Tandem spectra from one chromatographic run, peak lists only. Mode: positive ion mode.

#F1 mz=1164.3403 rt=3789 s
251.144, 3 / 267.005, 3 / 281.110, 6 / 300.020, 3 / 325.088, 2 / 341.030, 2 / 342.045, 6 / 344.037, 3 / 355.088, 18 / 356.025, 12 / 357.159, 17 / 358.110, 3 / 358.985, 2 / 371.208, 4 / 373.263, 3 / 429.110, 19 / 430.084, 26 / 431.000, 17 / 432.121, 16 / 433.111, 8 / 446.214, 2 / 447.277, 3 / 503.220, 4 / 504.139, 4 / 505.180, 5 / 506.250, 5 / 653.170, 5 / 801.285, 3 / 1083.044, 2 / 1097.514, 2 / 1099.255, 5 / 1114.213, 24 / 1115.215, 100 / 1129.316, 38

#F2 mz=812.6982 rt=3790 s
184.085, 35 / 208.050, 2 / 627.629, 52 / 628.678, 6 / 632.664, 17 / 650.784, 6 / 671.702, 8 / 714.823, 4 / 715.747, 2 / 725.745, 3 / 752.695, 13 / 753.639, 26 / 754.842, 4 / 769.623, 2 / 794.780, 100 / 795.729, 9

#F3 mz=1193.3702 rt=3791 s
281.080, 22 / 282.077, 15 / 283.111, 11 / 341.055, 18 / 343.070, 24 / 344.171, 8 / 355.203, 27 / 356.152, 38 / 357.036, 51 / 358.058, 17 / 371.187, 12 / 401.250, 12 / 417.322, 10 / 418.336, 11 / 429.081, 14 / 430.160, 49 / 431.230, 40 / 432.209, 27 / 433.114, 16 / 445.179, 13 / 503.213, 13 / 505.159, 17 / 506.249, 18 / 507.247, 18 / 508.260, 9 / 521.204, 9 / 580.330, 11 / 705.364, 9 / 804.295, 21 / 1030.841, 12 / 1100.335, 10 / 1114.250, 12 / 1116.136, 100 / 1130.213, 37 / 1175.745, 14 / 1176.566, 16

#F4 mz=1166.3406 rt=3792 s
185.914, 95 / 200.933, 85 / 264.265, 98 / 408.003, 89 / 440.424, 84 / 484.440, 100 / 683.867, 85 / 718.739, 73 / 733.737, 86 / 794.038, 75 / 911.994, 84 / 1018.833, 78

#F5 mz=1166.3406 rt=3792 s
283.098, 1 / 342.143, 1 / 344.127, 1 / 355.114, 1 / 356.053, 1 / 357.152, 1 / 358.056, 1 / 429.174, 1 / 430.163, 1 / 431.163, 2 / 432.100, 2 / 433.108, 1 / 434.149, 1 / 1116.208, 2 / 1117.293, 8 / 1131.407, 3 / 1163.886, 1 / 1166.351, 100

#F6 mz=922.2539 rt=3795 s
206.978, 6 / 237.023, 100 / 237.758, 3 / 267.079, 5 / 281.099, 6 / 311.117, 17 / 341.007, 8 / 355.031, 9 / 371.087, 13 / 385.176, 9 / 429.107, 12 / 445.141, 9 / 459.235, 5 / 503.202, 6 / 519.143, 6 / 533.163, 7 / 607.191, 7 / 836.826, 2 / 837.838, 8 / 862.580, 2 / 890.382, 3 / 903.611, 3 / 904.782, 5

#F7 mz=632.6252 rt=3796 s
95.086, 3 / 109.101, 3 / 121.101, 2 / 252.269, 12 / 253.272, 11 / 254.276, 3 / 264.269, 91 / 265.272, 100 / 266.275, 29 / 282.280, 25 / 283.283, 26 / 284.285, 6 / 613.612, 6 / 614.616, 8 / 632.632, 9

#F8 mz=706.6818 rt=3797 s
184.011, 36 / 261.287, 3 / 263.292, 3 / 407.319, 62 / 409.338, 54 / 411.397, 7 / 433.389, 9 / 565.659, 3 / 573.539, 10 / 579.421, 6 / 580.419, 22 / 601.561, 100 / 602.480, 4 / 661.611, 5 / 671.706, 10 / 688.605, 8 / 689.627, 80

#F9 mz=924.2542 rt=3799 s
207.085, 11 / 237.055, 100 / 238.023, 46 / 239.025, 33 / 268.025, 3 / 311.180, 20 / 312.150, 4 / 313.105, 5 / 341.144, 4 / 355.142, 6 / 356.107, 5 / 357.232, 3 / 371.171, 11 / 372.207, 4 / 385.224, 13 / 386.149, 3 / 387.145, 5 / 429.134, 16 / 430.171, 6 / 431.213, 6 / 445.164, 5 / 446.177, 5 / 447.295, 3 / 503.268, 4 / 533.370, 5 / 534.189, 4 / 535.154, 6 / 595.329, 5 / 609.254, 7 / 784.719, 7 / 864.903, 4 / 865.701, 7 / 877.747, 6 / 892.422, 4 / 906.029, 14 / 906.956, 5

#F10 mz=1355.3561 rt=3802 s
489.187, 32 / 661.527, 40 / 767.477, 100 / 843.598, 49 / 968.969, 23 / 1098.748, 16 / 1101.953, 31 / 1111.030, 33 / 1121.341, 68 / 1155.312, 56 / 1182.393, 23 / 1255.055, 35 / 1266.567, 15 / 1267.323, 54 / 1312.047, 24 / 1323.341, 38 / 1336.807, 27

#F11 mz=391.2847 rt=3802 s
113.085, 34 / 148.990, 100 / 166.983, 22 / 261.112, 23 / 279.139, 100 / 373.339, 12

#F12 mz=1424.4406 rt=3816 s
637.779, 20 / 698.355, 14 / 831.620, 27 / 865.784, 30 / 923.540, 100 / 1042.971, 15 / 1305.496, 12 / 1344.622, 55 / 1380.725, 38 / 1382.232, 22 / 1392.161, 58 / 1397.151, 35 / 1406.421, 30

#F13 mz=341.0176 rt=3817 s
95.117, 2 / 97.109, 3 / 137.125, 3 / 145.119, 2 / 151.140, 3 / 169.143, 2 / 179.048, 3 / 193.240, 4 / 197.141, 3 / 209.094, 7 / 211.188, 6 / 221.213, 2 / 227.178, 8 / 234.986, 3 / 257.263, 2 / 267.048, 10 / 269.200, 2 / 280.028, 4 / 281.218, 21 / 283.090, 4 / 284.240, 3 / 294.122, 3 / 295.301, 8 / 296.260, 4 / 298.049, 7 / 299.333, 15 / 305.316, 7 / 309.297, 3 / 322.239, 25 / 323.229, 42 / 324.375, 4 / 325.087, 100 / 326.002, 27

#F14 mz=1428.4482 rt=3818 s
341.197, 43 / 616.390, 52 / 740.612, 22 / 772.669, 33 / 851.506, 88 / 906.446, 64 / 1190.441, 29 / 1262.488, 66 / 1314.466, 93 / 1368.478, 28 / 1369.436, 92 / 1410.403, 100 / 1411.489, 47

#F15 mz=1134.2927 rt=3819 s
250.931, 16 / 266.966, 42 / 267.938, 18 / 268.913, 26 / 281.066, 35 / 282.199, 17 / 283.060, 15 / 324.953, 31 / 327.004, 14 / 340.999, 81 / 341.979, 41 / 342.945, 65 / 345.039, 25 / 355.113, 83 / 356.062, 78 / 357.017, 94 / 358.108, 38 / 359.126, 14 / 371.115, 84 / 372.091, 74 / 373.069, 90 / 374.090, 28 / 429.029, 60 / 430.016, 47 / 430.987, 65 / 432.036, 32 / 433.080, 23 / 445.066, 74 / 446.114, 45 / 447.102, 100 / 448.105, 36 / 449.154, 22 / 505.172, 16 / 519.169, 18 / 520.194, 20 / 1116.311, 15

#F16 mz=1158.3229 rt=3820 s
267.022, 10 / 281.212, 22 / 324.967, 27 / 337.185, 8 / 341.031, 35 / 342.151, 12 / 355.057, 100 / 359.060, 9 / 371.044, 96 / 415.213, 10 / 429.084, 84 / 445.189, 69 / 446.113, 9 / 447.319, 15 / 489.125, 10 / 494.215, 9 / 503.429, 10 / 505.096, 8 / 519.219, 43 / 556.366, 11 / 633.790, 11 / 750.767, 13 / 810.697, 16 / 815.231, 10 / 871.963, 9 / 904.463, 15 / 920.621, 9 / 969.968, 14 / 1095.103, 23 / 1098.064, 8 / 1112.849, 12 / 1116.828, 15 / 1121.420, 11 / 1122.395, 18 / 1140.212, 25 / 1140.920, 20

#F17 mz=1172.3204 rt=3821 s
266.940, 17 / 324.971, 17 / 356.943, 20 / 543.521, 15 / 551.024, 51 / 627.582, 29 / 649.536, 19 / 711.175, 25 / 717.878, 37 / 727.261, 42 / 757.623, 31 / 770.848, 15 / 793.725, 68 / 810.063, 22 / 835.220, 12 / 836.877, 41 / 837.858, 47 / 856.554, 24 / 867.692, 16 / 872.685, 22 / 904.437, 20 / 920.609, 39 / 927.888, 33 / 939.936, 16 / 943.699, 28 / 951.202, 27 / 952.919, 11 / 968.706, 16 / 1012.779, 14 / 1042.036, 12 / 1054.383, 44 / 1087.938, 16 / 1109.713, 17 / 1114.040, 23 / 1116.343, 13 / 1154.147, 100

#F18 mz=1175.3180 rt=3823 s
341.048, 25 / 355.300, 23 / 361.357, 37 / 371.044, 20 / 430.159, 33 / 461.048, 19 / 476.131, 22 / 503.167, 25 / 611.757, 32 / 654.682, 22 / 728.521, 20 / 735.643, 26 / 745.453, 33 / 761.004, 22 / 785.613, 20 / 835.830, 42 / 837.553, 59 / 838.775, 30 / 864.682, 51 / 865.720, 22 / 942.891, 31 / 957.563, 27 / 974.848, 22 / 1000.187, 23 / 1034.071, 51 / 1036.130, 21 / 1072.636, 41 / 1082.048, 27 / 1093.922, 39 / 1098.283, 23 / 1113.903, 33 / 1114.883, 20 / 1126.592, 40 / 1140.225, 100 / 1157.099, 76 / 1158.163, 30

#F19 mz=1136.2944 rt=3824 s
126.139, 100 / 216.240, 36 / 218.133, 43 / 235.867, 44 / 356.936, 43 / 397.785, 38 / 400.369, 41 / 446.653, 46 / 579.862, 41 / 688.954, 40 / 701.605, 43 / 907.825, 43

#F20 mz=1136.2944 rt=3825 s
266.998, 1 / 268.927, 1 / 281.098, 1 / 283.032, 1 / 326.942, 1 / 341.064, 1 / 341.964, 1 / 343.037, 2 / 344.004, 1 / 344.990, 1 / 355.027, 2 / 356.115, 1 / 357.066, 2 / 358.127, 2 / 359.093, 2 / 371.094, 1 / 371.995, 2 / 373.076, 3 / 374.111, 2 / 375.086, 1 / 430.165, 1 / 431.153, 2 / 432.175, 1 / 433.162, 1 / 445.189, 1 / 446.085, 1 / 447.078, 2 / 448.175, 1 / 449.049, 2 / 505.167, 1 / 506.214, 1 / 521.239, 1 / 522.108, 1 / 523.299, 1 / 1117.947, 1 / 1136.311, 100

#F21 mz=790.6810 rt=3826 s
184.013, 100 / 185.008, 15 / 186.024, 3 / 605.614, 19 / 649.534, 9 / 747.549, 6 / 771.741, 3 / 772.788, 10 / 790.678, 7

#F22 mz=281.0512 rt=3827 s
94.975, 3 / 97.129, 2 / 119.124, 3 / 123.097, 6 / 139.121, 5 / 149.165, 2 / 155.115, 3 / 161.111, 2 / 163.154, 4 / 165.164, 5 / 167.203, 3 / 169.157, 5 / 197.098, 5 / 203.203, 2 / 204.184, 3 / 205.197, 4 / 207.134, 11 / 211.157, 3 / 217.170, 2 / 221.251, 11 / 223.217, 9 / 225.182, 4 / 235.206, 12 / 238.217, 4 / 239.146, 4 / 245.225, 22 / 246.273, 3 / 252.977, 2 / 263.216, 100 / 264.260, 23

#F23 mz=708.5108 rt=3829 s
184.073, 12 / 185.077, 3 / 439.205, 4 / 495.266, 59 / 551.328, 100 / 607.391, 67 / 663.453, 16

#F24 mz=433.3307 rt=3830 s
98.984, 100 / 149.023, 42 / 208.953, 11 / 210.950, 17 / 212.947, 2 / 343.012, 2 / 345.013, 5 / 361.026, 3 / 363.024, 8

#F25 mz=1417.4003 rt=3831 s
783.879, 43 / 790.651, 51 / 799.942, 33 / 806.544, 83 / 968.242, 29 / 1343.368, 33 / 1357.492, 100 / 1358.298, 42 / 1401.443, 72

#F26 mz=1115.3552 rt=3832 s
280.999, 46 / 341.064, 27 / 355.179, 67 / 356.202, 38 / 371.108, 52 / 414.968, 28 / 429.106, 60 / 430.123, 22 / 431.106, 24 / 445.157, 28 / 489.099, 53 / 503.285, 21 / 505.075, 19 / 578.501, 25 / 727.395, 42 / 782.577, 37 / 787.696, 20 / 809.811, 82 / 835.500, 79 / 838.856, 20 / 920.633, 20 / 945.370, 23 / 971.816, 30 / 976.452, 23 / 1021.268, 20 / 1039.318, 45 / 1042.006, 31 / 1053.087, 41 / 1054.431, 22 / 1056.072, 56 / 1056.916, 42 / 1058.771, 24 / 1071.320, 31 / 1080.740, 24 / 1098.000, 100 / 1099.241, 54

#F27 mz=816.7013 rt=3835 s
183.988, 100 / 184.968, 14 / 186.013, 3 / 797.766, 6 / 798.786, 11

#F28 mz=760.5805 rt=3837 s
183.971, 100 / 184.809, 3 / 281.006, 9 / 282.059, 4 / 282.987, 5 / 340.893, 2 / 364.224, 3 / 365.204, 3 / 392.284, 6 / 393.263, 8 / 394.280, 4 / 421.419, 3 / 429.116, 4 / 430.049, 3 / 431.134, 6 / 503.093, 4 / 504.153, 5 / 505.077, 11 / 619.641, 91 / 741.784, 3 / 742.662, 9 / 743.604, 2

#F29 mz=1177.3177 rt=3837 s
283.122, 21 / 326.027, 27 / 326.962, 21 / 341.001, 20 / 355.138, 24 / 431.116, 33 / 571.455, 26 / 640.157, 26 / 663.568, 21 / 709.138, 26 / 756.709, 18 / 781.774, 23 / 782.703, 25 / 800.653, 23 / 821.574, 19 / 836.760, 25 / 840.381, 21 / 912.898, 21 / 934.732, 21 / 950.562, 23 / 951.232, 18 / 981.925, 29 / 1017.948, 29 / 1047.944, 22 / 1061.934, 36 / 1090.128, 30 / 1092.658, 29 / 1098.973, 32 / 1117.232, 60 / 1117.915, 22 / 1118.948, 30 / 1132.139, 33 / 1142.458, 20 / 1147.682, 29 / 1158.999, 100 / 1160.007, 65

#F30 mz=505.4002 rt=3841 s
221.083, 11 / 223.125, 7 / 281.082, 26 / 282.066, 22 / 283.087, 53 / 300.950, 8 / 307.193, 6 / 318.266, 5 / 323.066, 6 / 341.179, 6 / 343.118, 19 / 379.259, 7 / 401.199, 6 / 405.442, 6 / 415.673, 7 / 417.178, 42 / 418.177, 5 / 424.353, 5 / 429.234, 6 / 431.523, 7 / 442.369, 10 / 445.436, 24 / 446.274, 10 / 447.258, 12 / 449.714, 8 / 459.307, 12 / 460.355, 61 / 462.427, 7 / 463.414, 6 / 469.473, 22 / 486.465, 8 / 487.474, 100 / 488.366, 31 / 489.260, 12 / 490.070, 6 / 497.184, 35

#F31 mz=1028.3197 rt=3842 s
149.045, 3 / 163.060, 5 / 223.064, 9 / 224.065, 2 / 225.046, 3 / 237.079, 100 / 238.080, 21 / 239.076, 16 / 311.096, 4

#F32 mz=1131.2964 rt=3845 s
249.190, 5 / 250.996, 11 / 252.920, 6 / 267.034, 34 / 268.004, 10 / 281.008, 39 / 282.136, 6 / 283.070, 6 / 324.912, 29 / 326.067, 6 / 326.972, 9 / 339.241, 5 / 341.023, 49 / 342.051, 14 / 343.101, 27 / 355.014, 100 / 356.082, 43 / 357.126, 49 / 371.061, 98 / 372.162, 32 / 373.155, 45 / 414.985, 7 / 417.145, 6 / 429.084, 74 / 430.082, 21 / 431.108, 39 / 445.095, 70 / 446.117, 55 / 447.125, 44 / 503.012, 5 / 504.102, 8 / 505.136, 9 / 519.240, 10 / 520.233, 13 / 521.307, 9 / 1114.264, 6

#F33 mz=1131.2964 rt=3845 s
249.012, 4 / 250.985, 17 / 265.918, 6 / 267.016, 34 / 267.966, 10 / 268.934, 3 / 281.116, 42 / 282.202, 9 / 285.095, 3 / 325.032, 22 / 326.034, 8 / 326.964, 4 / 341.104, 63 / 342.019, 29 / 355.091, 100 / 356.046, 69 / 371.081, 95 / 372.188, 50 / 415.208, 7 / 429.111, 66 / 430.160, 31 / 445.119, 83 / 446.094, 68 / 448.009, 3 / 503.273, 14 / 504.205, 16 / 519.246, 10 / 520.320, 19 / 805.518, 3 / 826.399, 4 / 1010.066, 3 / 1045.328, 3 / 1050.161, 3 / 1085.638, 3 / 1095.245, 4 / 1113.061, 7

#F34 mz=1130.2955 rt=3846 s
248.989, 3 / 251.004, 12 / 265.014, 3 / 266.977, 24 / 281.037, 25 / 324.986, 15 / 326.901, 5 / 341.062, 49 / 355.064, 100 / 355.917, 2 / 371.103, 85 / 372.050, 2 / 415.075, 7 / 429.082, 56 / 445.104, 71 / 445.761, 4 / 503.115, 17 / 519.219, 22 / 1028.720, 4 / 1112.381, 5

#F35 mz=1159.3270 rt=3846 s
267.183, 17 / 281.074, 96 / 325.043, 39 / 341.010, 100 / 342.000, 45 / 355.118, 46 / 356.242, 23 / 357.050, 87 / 371.073, 94 / 372.136, 50 / 373.214, 70 / 429.421, 75 / 430.201, 35 / 445.195, 43 / 446.163, 46 / 447.147, 58 / 489.536, 33 / 503.133, 25 / 504.199, 41 / 504.987, 36 / 639.588, 21 / 713.227, 19 / 811.827, 17 / 823.939, 22 / 834.988, 63 / 835.884, 20 / 927.861, 22 / 976.694, 19 / 978.136, 20 / 1048.722, 47 / 1060.803, 36 / 1075.204, 30 / 1085.969, 20 / 1100.018, 16 / 1125.355, 25 / 1142.524, 34

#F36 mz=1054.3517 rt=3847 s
281.039, 25 / 355.104, 49 / 402.256, 12 / 429.107, 22 / 430.085, 7 / 445.033, 7 / 503.094, 8 / 577.209, 13 / 772.851, 12 / 774.697, 8 / 809.873, 8 / 813.918, 8 / 824.639, 6 / 835.781, 10 / 838.613, 6 / 844.852, 6 / 845.749, 7 / 850.802, 10 / 866.427, 8 / 914.785, 7 / 935.847, 7 / 937.123, 6 / 938.014, 6 / 940.191, 7 / 952.744, 12 / 977.377, 100 / 992.077, 11 / 994.032, 35 / 995.067, 9 / 995.781, 15 / 997.046, 7 / 1008.997, 7 / 1011.046, 7 / 1035.990, 64 / 1036.994, 36 / 1037.830, 13

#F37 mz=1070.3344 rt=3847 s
251.001, 16 / 266.983, 19 / 280.949, 32 / 324.945, 28 / 327.055, 4 / 341.102, 47 / 355.064, 100 / 356.083, 4 / 371.019, 81 / 415.085, 10 / 429.131, 67 / 429.921, 5 / 445.150, 90 / 503.180, 21 / 519.305, 26 / 521.572, 4 / 593.069, 11 / 719.366, 3 / 741.721, 5 / 846.173, 4 / 847.019, 5 / 863.793, 3 / 878.041, 4 / 889.243, 4 / 910.232, 4 / 911.049, 4 / 911.743, 4 / 948.195, 6 / 968.443, 3 / 979.346, 7 / 1012.699, 4 / 1014.795, 4 / 1022.090, 4 / 1027.045, 5 / 1051.973, 20 / 1053.005, 24

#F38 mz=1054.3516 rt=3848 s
283.006, 22 / 320.167, 18 / 325.092, 19 / 327.087, 17 / 355.106, 33 / 356.154, 28 / 606.687, 20 / 641.803, 22 / 651.550, 17 / 653.682, 27 / 701.762, 16 / 737.945, 20 / 750.607, 20 / 756.953, 18 / 776.412, 31 / 835.780, 34 / 836.820, 46 / 837.918, 19 / 852.759, 18 / 888.916, 25 / 925.003, 29 / 927.982, 18 / 945.796, 21 / 956.801, 21 / 961.716, 19 / 969.735, 28 / 977.699, 21 / 979.370, 100 / 992.882, 24 / 994.088, 52 / 996.043, 55 / 996.951, 42 / 997.890, 47 / 998.881, 27 / 1038.040, 86 / 1039.327, 42

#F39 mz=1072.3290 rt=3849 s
250.982, 13 / 267.057, 35 / 268.024, 15 / 281.032, 39 / 282.060, 11 / 282.968, 11 / 325.004, 9 / 326.078, 10 / 327.084, 8 / 341.001, 43 / 342.132, 11 / 343.097, 32 / 355.129, 85 / 356.117, 40 / 357.149, 37 / 371.081, 100 / 372.176, 22 / 373.196, 29 / 429.160, 41 / 430.117, 35 / 431.107, 20 / 445.203, 60 / 446.115, 35 / 447.110, 43 / 502.994, 12 / 504.099, 8 / 505.228, 14 / 519.335, 15 / 520.193, 13 / 521.227, 14 / 955.951, 9 / 1010.401, 8 / 1012.240, 7 / 1015.817, 8 / 1036.677, 7 / 1054.081, 13

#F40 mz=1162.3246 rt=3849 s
281.019, 27 / 296.307, 22 / 299.149, 19 / 325.024, 28 / 325.988, 35 / 341.032, 29 / 342.079, 25 / 342.970, 18 / 355.139, 47 / 356.026, 18 / 357.178, 61 / 358.205, 29 / 371.046, 33 / 373.191, 62 / 374.125, 33 / 429.159, 44 / 430.165, 26 / 431.197, 100 / 445.307, 49 / 447.240, 45 / 449.296, 44 / 505.343, 17 / 590.453, 22 / 841.058, 20 / 858.364, 26 / 1004.085, 19 / 1005.867, 21 / 1027.224, 54 / 1029.983, 24 / 1034.032, 28 / 1045.709, 17 / 1090.118, 23 / 1113.320, 47 / 1127.364, 29 / 1143.906, 28 / 1145.012, 24

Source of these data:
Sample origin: Mus musculus
Mass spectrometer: LTQ Orbitrap Velos Pro
Preparation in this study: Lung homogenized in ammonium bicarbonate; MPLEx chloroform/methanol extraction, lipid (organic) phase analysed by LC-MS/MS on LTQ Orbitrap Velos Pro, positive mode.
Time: 7 days
Material: lung
Treatment: mock inoculation (PBS)
Method: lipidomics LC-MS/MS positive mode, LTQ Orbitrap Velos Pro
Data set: Mouse lung lipidomics response to a wild type infectious clone of H7N9 Influenza virus and mutants
Keywords: omics, lipidomics, H7N9
MassIVE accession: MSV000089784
